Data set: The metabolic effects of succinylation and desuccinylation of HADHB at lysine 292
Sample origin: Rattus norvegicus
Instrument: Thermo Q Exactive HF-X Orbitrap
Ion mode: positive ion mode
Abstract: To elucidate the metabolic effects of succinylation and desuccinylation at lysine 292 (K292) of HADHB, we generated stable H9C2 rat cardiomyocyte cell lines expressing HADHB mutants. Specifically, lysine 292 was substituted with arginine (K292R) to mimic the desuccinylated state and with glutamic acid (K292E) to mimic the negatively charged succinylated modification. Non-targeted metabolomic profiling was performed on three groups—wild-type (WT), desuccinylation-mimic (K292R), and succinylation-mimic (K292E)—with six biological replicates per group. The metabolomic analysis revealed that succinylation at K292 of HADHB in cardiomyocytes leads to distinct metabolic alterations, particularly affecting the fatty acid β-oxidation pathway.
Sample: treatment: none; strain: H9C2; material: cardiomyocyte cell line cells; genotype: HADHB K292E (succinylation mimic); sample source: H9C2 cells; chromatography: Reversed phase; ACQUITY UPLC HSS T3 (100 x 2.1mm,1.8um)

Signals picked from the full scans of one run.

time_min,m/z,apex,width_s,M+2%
2.62,281.1500,1.0e6,4,-
2.62,213.4775,9.7e5,8,-
2.63,568.3238,5.5e6,5,-
2.63,284.8300,3.5e6,5,-
2.63,760.3892,2.7e6,6,-
2.63,341.2031,2.2e6,6,-
2.63,621.4408,1.9e6,5,-
2.63,412.2301,1.5e6,4,-
2.63,547.9438,1.3e6,5,-
2.63,361.2116,1.3e6,4,-
2.63,209.1387,1.2e6,6,-
2.63,519.2755,9.7e5,8,-
2.63,320.0788,8.8e5,5,-
2.64,579.2966,4.8e6,5,-
2.64,448.2579,3.2e6,7,-
2.64,421.2265,1.8e6,5,-
2.64,285.2041,1.8e6,5,-
2.64,444.2448,1.3e6,5,-
2.64,390.8828,1.2e6,5,-
2.64,422.1791,8.7e5,4,-
2.65,246.1704,4.4e6,9,-
2.65,231.6386,4.4e6,6,-
2.65,261.6407,4.3e6,4,-
2.65,141.0913,3.0e6,13,-
2.65,181.0835,2.6e6,6,-
2.65,623.4404,2.3e6,8,-
2.65,153.1389,1.9e6,6,-
2.65,251.1457,1.6e6,30,-
2.65,113.0171,1.0e6,23,-
2.65,313.6803,9.5e5,9,-
2.65,333.8707,9.0e5,4,-
2.67,508.2949,4.6e6,5,-
2.67,318.2015,2.9e6,5,-
2.67,343.2181,2.7e6,5,-
2.67,313.4296,1.2e6,9,-
2.67,279.4950,1.2e6,6,-
2.67,712.5108,1.2e6,7,-
2.67,566.6393,9.5e5,4,-
2.67,409.7299,9.1e5,4,-
2.68,469.9933,7.2e6,5,-
2.68,469.7428,6.8e6,5,-
2.68,333.6683,5.5e6,5,-
2.68,376.1939,5.3e6,5,-
2.68,375.9948,4.1e6,5,-
2.68,376.3944,2.9e6,5,-
2.68,245.1001,2.1e6,7,-
2.68,625.9882,1.8e6,5,-
2.68,376.5939,1.6e6,4,-
2.68,223.1178,1.4e6,7,-
2.68,295.1843,9.5e5,8,-
2.69,245.1864,3.1e6,6,-
2.69,623.3160,2.7e6,10,-
2.69,221.1225,2.4e6,6,-
2.69,623.1916,1.9e6,11,-
2.69,346.7029,1.5e6,4,-
2.69,366.2017,1.4e6,8,-
2.69,464.2497,1.2e6,4,-
2.69,148.1062,1.1e6,4,-
2.71,279.1854,4.7e6,6,-
2.71,284.8153,3.1e6,5,-
2.71,302.2076,2.8e6,7,-
2.71,623.5657,2.2e6,15,-
2.71,227.1443,1.8e6,5,-
2.71,351.1668,1.6e6,5,-
2.71,712.3592,1.4e6,14,-
2.71,294.1445,1.2e6,5,-
2.71,300.7076,9.3e5,4,-
2.72,325.6693,3.9e6,5,-
2.72,773.3359,3.7e6,6,-
2.72,109.0227,2.9e6,234,-
2.72,329.2199,2.6e6,6,-
2.72,97.9919,2.4e6,221,-
2.72,446.2305,1.6e6,6,-
2.72,429.7211,1.1e6,4,-
2.72,135.1017,9.6e5,5,-
2.73,327.1764,2.1e6,7,-
2.73,439.2400,2.1e6,6,-
2.73,260.8181,1.4e6,8,-
2.73,387.2292,1.4e6,4,-
2.73,456.8442,1.3e6,5,-
2.73,360.5246,1.3e6,5,-
2.73,390.1960,1.2e6,6,-
2.73,424.1229,1.2e6,5,-
2.73,288.1924,9.5e5,4,-
2.74,426.5051,7.5e6,9,-
2.74,426.7558,7.3e6,10,-
2.74,574.6950,3.1e6,5,-
2.74,499.0166,2.4e6,8,-
2.74,517.2715,2.2e6,6,-
2.74,533.2847,1.6e6,4,-
2.74,156.1018,1.4e6,8,-
2.74,456.6454,1.3e6,5,-
2.74,517.0211,1.3e6,5,-
2.74,574.8950,1.2e6,7,-
2.74,301.2012,1.2e6,3,-
2.74,623.0644,1.1e6,7,-
2.74,623.6922,1.1e6,12,-
2.74,121.0284,9.1e5,32,-
2.75,341.8068,7.7e6,7,-
2.75,129.1024,6.0e6,8,-
